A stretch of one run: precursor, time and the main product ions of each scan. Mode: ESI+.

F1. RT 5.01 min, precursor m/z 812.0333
{"peak_list": {"339.877": 5,"441.981": 11,"515.901": 6,"618.004": 100,"618.048": 4,"812.029": 29}}

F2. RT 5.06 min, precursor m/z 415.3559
{"peak_list": {"115.051": 4,"123.079": 12,"135.081": 6,"151.077": 100,"159.081": 8,"163.075": 5,"165.090": 6,"177.093": 31,"191.107": 29,"195.038": 7,"205.123": 41,"217.041": 6,"219.140": 16,"303.080": 7,"303.093": 4,"355.118": 7,"415.360": 92}}

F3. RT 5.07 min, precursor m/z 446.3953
{"peak_list": {"139.073": 5,"140.079": 9,"165.092": 4,"289.286": 5,"290.298": 6,"308.303": 5,"308.311": 17,"418.377": 14,"428.387": 100}}

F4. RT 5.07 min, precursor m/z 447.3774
{"peak_list": {"95.087": 6,"116.968": 6,"139.077": 7,"140.079": 5,"167.127": 5,"195.035": 39,"195.063": 11,"236.260": 9,"253.091": 41,"309.330": 3,"429.393": 30,"447.384": 100}}

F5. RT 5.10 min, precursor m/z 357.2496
{"peak_list": {"162.945": 29,"166.069": 4,"236.235": 7,"348.246": 29,"357.249": 100}}

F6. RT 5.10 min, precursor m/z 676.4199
{"peak_list": {"184.074": 100,"185.076": 16}}

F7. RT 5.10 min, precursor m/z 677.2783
{"peak_list": {"125.001": 6,"184.074": 100,"185.077": 25,"617.175": 5,"658.533": 5}}

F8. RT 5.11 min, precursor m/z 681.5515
{"peak_list": {"184.077": 2,"331.127": 2,"369.176": 2,"387.203": 1,"433.152": 3,"468.472": 3,"474.461": 5,"498.487": 26,"509.185": 10,"565.250": 3,"583.260": 2,"621.308": 34,"622.482": 33,"639.324": 9,"681.550": 100}}

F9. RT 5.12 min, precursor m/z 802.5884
{"peak_list": {"184.073": 39,"608.465": 16,"638.453": 5,"697.517": 10,"697.557": 3,"784.586": 75,"800.016": 4,"802.584": 100}}

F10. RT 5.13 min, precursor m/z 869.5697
{"peak_list": {"184.073": 29,"675.542": 100,"869.570": 18}}

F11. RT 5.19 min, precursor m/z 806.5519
{"peak_list": {"184.073": 24,"222.089": 1,"537.345": 2,"550.348": 2,"606.412": 2,"621.434": 1,"650.437": 2,"660.464": 2,"661.468": 29,"689.461": 2,"690.469": 3,"693.455": 2,"706.464": 2,"760.550": 2,"806.556": 100}}

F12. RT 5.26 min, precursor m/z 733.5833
{"peak_list": {"124.997": 4,"184.072": 54,"465.341": 11,"540.477": 43,"540.505": 3,"664.459": 30,"675.543": 17,"675.581": 2,"701.552": 7,"703.991": 4,"715.572": 13,"716.533": 5,"723.542": 4,"733.582": 100}}

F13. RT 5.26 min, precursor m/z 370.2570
{"peak_list": {"118.918": 4,"135.925": 3,"162.947": 58,"184.076": 7,"222.018": 4,"262.250": 27,"262.261": 10,"355.249": 5,"361.250": 42,"370.256": 100}}

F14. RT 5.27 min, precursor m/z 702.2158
{"peak_list": {"125.000": 7,"184.073": 100,"185.076": 7,"683.554": 6}}

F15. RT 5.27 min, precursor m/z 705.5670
{"peak_list": {"163.115": 1,"184.074": 24,"185.077": 8,"186.078": 11,"187.082": 5,"219.173": 2,"687.545": 1,"703.352": 1,"705.569": 100}}

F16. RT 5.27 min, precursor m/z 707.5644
{"peak_list": {"494.498": 2,"500.479": 2,"524.500": 19,"648.491": 27,"707.565": 100}}

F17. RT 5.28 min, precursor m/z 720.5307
{"peak_list": {"184.072": 2,"262.251": 1,"280.263": 3,"370.255": 1,"461.796": 2,"500.483": 11,"518.491": 10,"524.502": 1,"636.398": 1,"650.424": 2,"654.413": 1,"654.425": 1,"680.430": 4,"690.994": 5,"718.260": 1,"718.304": 1,"720.531": 100}}

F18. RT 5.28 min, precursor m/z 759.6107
{"peak_list": {"184.073": 30,"701.556": 100}}

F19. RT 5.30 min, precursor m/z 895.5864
{"peak_list": {"184.073": 23,"701.555": 100,"895.586": 18}}

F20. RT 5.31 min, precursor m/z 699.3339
{"peak_list": {"184.064": 54,"211.107": 29,"516.468": 90,"639.157": 50,"639.209": 100}}

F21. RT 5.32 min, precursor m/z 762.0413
{"peak_list": {"146.983": 3,"184.072": 12,"444.214": 3,"473.289": 11,"540.474": 15,"541.490": 3,"664.474": 18,"665.462": 13,"702.491": 13,"703.547": 9,"703.573": 8,"704.517": 7,"723.541": 58,"723.571": 10,"724.537": 35,"732.023": 70,"732.070": 6,"762.031": 100}}

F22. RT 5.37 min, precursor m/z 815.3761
{"peak_list": {"116.968": 5,"195.036": 61,"324.908": 3,"427.013": 14,"603.031": 27,"609.274": 5,"621.038": 23,"621.345": 14,"797.057": 22,"815.370": 100}}

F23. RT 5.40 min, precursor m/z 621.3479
{"peak_list": {"146.881": 1,"223.049": 3,"225.068": 3,"229.099": 2,"232.989": 2,"239.082": 3,"241.069": 1,"257.048": 1,"279.114": 2,"281.130": 1,"295.139": 1,"324.905": 4,"335.174": 1,"337.190": 1,"415.189": 4,"427.012": 12,"445.021": 2,"453.120": 4,"509.185": 12,"565.231": 2,"565.253": 7,"603.025": 6,"603.062": 1,"619.365": 2,"621.343": 100}}

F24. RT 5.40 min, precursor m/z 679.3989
{"peak_list": {"59.066": 15,"59.076": 3,"59.083": 3,"125.002": 5,"184.074": 28,"621.335": 8,"679.393": 100}}

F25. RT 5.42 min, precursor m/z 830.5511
{"peak_list": {"184.074": 23,"550.349": 6,"552.337": 2,"605.406": 20,"634.400": 2,"637.393": 2,"642.414": 1,"644.424": 2,"645.436": 9,"674.423": 1,"685.471": 9,"713.541": 1,"714.469": 2,"770.508": 2,"772.541": 5,"772.573": 1,"830.554": 100}}

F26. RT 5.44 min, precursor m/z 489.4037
{"peak_list": {"59.063": 14,"59.074": 8,"429.370": 5,"489.400": 100}}

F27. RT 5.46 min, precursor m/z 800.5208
{"peak_list": {"146.979": 1,"184.072": 17,"185.075": 3,"186.078": 2,"595.478": 1,"617.450": 10,"741.440": 13,"742.530": 3,"743.448": 1,"798.018": 2,"798.065": 1,"800.528": 100}}

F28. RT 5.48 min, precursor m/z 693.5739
{"peak_list": {"184.073": 36,"185.077": 22,"186.077": 25,"187.082": 3,"675.527": 11,"693.572": 100}}

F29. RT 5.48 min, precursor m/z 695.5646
{"peak_list": {"512.501": 17,"580.537": 33,"636.493": 34,"693.405": 2,"695.570": 100}}

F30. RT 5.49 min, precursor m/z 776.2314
{"peak_list": {"184.073": 12,"207.034": 2,"221.085": 3,"223.061": 5,"267.000": 10,"281.050": 22,"297.082": 8,"326.961": 2,"341.016": 17,"355.069": 44,"371.100": 45,"415.031": 3,"429.090": 21,"445.118": 28,"503.106": 15,"519.145": 3,"593.451": 2,"717.434": 3,"741.188": 8,"741.212": 6,"773.777": 2,"774.559": 3,"776.230": 100}}

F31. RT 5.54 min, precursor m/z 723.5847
{"peak_list": {"184.073": 25,"185.078": 8,"540.476": 77,"664.466": 100}}

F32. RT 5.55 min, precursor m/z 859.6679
{"peak_list": {"59.063": 2,"104.109": 1,"184.074": 20,"185.080": 1,"450.301": 1,"528.330": 1,"599.506": 6,"672.466": 2,"676.541": 2,"714.502": 2,"729.458": 3,"743.500": 3,"752.515": 6,"753.522": 1,"754.523": 2,"762.507": 6,"762.534": 4,"777.519": 10,"777.565": 2,"799.463": 1,"799.526": 2,"799.538": 1,"800.488": 1,"829.484": 2,"829.522": 4,"841.647": 4,"859.664": 100}}

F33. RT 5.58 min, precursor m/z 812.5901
{"peak_list": {"184.073": 20,"752.522": 8,"754.538": 100,"794.620": 7,"812.580": 52}}

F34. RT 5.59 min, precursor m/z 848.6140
{"peak_list": {"184.074": 9,"250.250": 6,"506.491": 12,"524.503": 5,"665.518": 49,"737.549": 7,"752.517": 9,"789.502": 100,"818.491": 6,"830.592": 5}}

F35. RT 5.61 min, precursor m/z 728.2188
{"peak_list": {"184.073": 100}}

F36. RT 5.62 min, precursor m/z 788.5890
{"peak_list": {"184.072": 19,"594.477": 4,"730.533": 100,"788.580": 33}}

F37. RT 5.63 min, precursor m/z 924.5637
{"peak_list": {"184.072": 13,"730.535": 100,"924.563": 29}}

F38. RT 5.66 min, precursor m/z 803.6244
{"peak_list": {"184.074": 4,"219.175": 100,"220.178": 79,"221.181": 21,"620.471": 10,"744.463": 11,"786.531": 31}}

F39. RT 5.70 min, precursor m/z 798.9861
{"peak_list": {"124.997": 45,"184.076": 100,"219.175": 81}}

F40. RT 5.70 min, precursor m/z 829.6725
{"peak_list": {"184.073": 28,"219.175": 2,"624.501": 2,"644.458": 1,"646.483": 6,"769.493": 2,"770.481": 7,"811.668": 2,"829.677": 100}}

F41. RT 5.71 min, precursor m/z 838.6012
{"peak_list": {"184.073": 16,"780.551": 100,"838.603": 18}}

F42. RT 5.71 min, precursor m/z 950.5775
{"peak_list": {"184.073": 12,"756.553": 100,"950.580": 26}}

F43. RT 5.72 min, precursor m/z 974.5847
{"peak_list": {"184.074": 11,"780.554": 100,"974.579": 21}}

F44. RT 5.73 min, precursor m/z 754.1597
{"peak_list": {"184.073": 100,"488.484": 6,"524.310": 6,"726.553": 14,"727.535": 14}}

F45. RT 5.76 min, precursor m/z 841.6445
{"peak_list": {"86.099": 4,"184.073": 3,"198.089": 2,"770.570": 12,"782.570": 2,"783.564": 12,"783.608": 1,"823.532": 1,"838.990": 1,"841.643": 100}}

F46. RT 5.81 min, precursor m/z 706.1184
{"peak_list": {"125.001": 5,"184.073": 100,"185.076": 34,"186.077": 15,"687.574": 5}}

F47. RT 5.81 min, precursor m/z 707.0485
{"peak_list": {"124.999": 6,"184.073": 100,"185.076": 39,"186.077": 39,"187.079": 6}}

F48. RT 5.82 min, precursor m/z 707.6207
{"peak_list": {"184.073": 100,"185.076": 44,"186.078": 63,"187.081": 15}}

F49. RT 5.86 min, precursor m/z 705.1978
{"peak_list": {"125.001": 6,"184.073": 100,"185.076": 23,"686.565": 5}}

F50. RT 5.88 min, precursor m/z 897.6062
{"peak_list": {"184.073": 23,"703.573": 100,"897.603": 15}}

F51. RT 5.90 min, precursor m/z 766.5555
{"peak_list": {"146.981": 14,"184.073": 8,"561.483": 22,"577.521": 14,"583.467": 88,"707.465": 100,"749.515": 6,"764.093": 4,"764.154": 8}}

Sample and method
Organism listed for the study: Homo sapiens/Rattus norvegicus
Method: QTOF positive mode
Project: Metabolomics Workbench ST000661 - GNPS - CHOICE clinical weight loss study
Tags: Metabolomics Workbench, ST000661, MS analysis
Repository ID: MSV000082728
